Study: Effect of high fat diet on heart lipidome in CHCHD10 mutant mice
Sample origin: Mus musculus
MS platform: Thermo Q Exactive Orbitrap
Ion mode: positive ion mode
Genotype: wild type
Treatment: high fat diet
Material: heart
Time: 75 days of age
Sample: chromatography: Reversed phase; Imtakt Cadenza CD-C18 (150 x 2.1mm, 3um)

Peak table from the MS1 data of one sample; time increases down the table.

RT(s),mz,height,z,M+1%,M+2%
922,937.6764,6.9e5,1,44,-
922,862.5068,4.0e5,-,-,-
922,1195.8316,3.9e5,2,90,-
922,410.7611,3.1e5,-,-,-
923,846.5978,7.9e5,-,-,-
923,851.5526,5.8e5,-,-,-
923,827.6064,4.5e5,-,-,-
924,762.5063,3.9e6,1,52,-
924,868.5300,1.4e6,1,45,-
924,840.6219,1.1e6,1,56,-
924,844.5802,7.5e5,1,65,-
924,784.6491,5.5e5,-,-,-
924,886.4960,3.3e5,-,-,-
926,874.5390,1.2e6,1,55,-
926,569.5407,1.2e6,-,-,-
926,875.6358,5.2e5,-,-,-
926,836.6172,4.3e5,1,71,-
926,863.5568,4.3e5,-,-,-
926,776.5600,3.4e5,-,-,-
927,883.5305,7.1e5,1,61,-
927,760.5595,6.3e5,1,33,-
927,861.5461,6.2e5,-,-,-
928,705.5235,4.8e5,1,35,-
928,929.5488,3.0e5,-,-,-
929,724.6299,5.6e5,-,-,-
930,838.5324,4.3e5,1,81,-
931,785.4692,2.3e6,1,49,17
931,791.4792,1.8e6,-,-,-
931,704.5223,1.1e6,-,-,-
931,715.5746,6.9e5,1,49,-
931,533.4021,3.8e5,-,-,-
933,719.5687,6.4e6,1,43,12
933,792.5779,2.2e6,1,43,-
933,553.3890,2.0e6,-,-,-
933,632.5276,1.1e6,1,42,-
933,742.4768,6.1e5,1,41,-
933,718.5376,5.5e5,1,41,-
933,848.6389,3.0e5,1,76,-
934,720.4955,2.6e6,1,50,12
934,618.5115,7.0e5,1,41,-
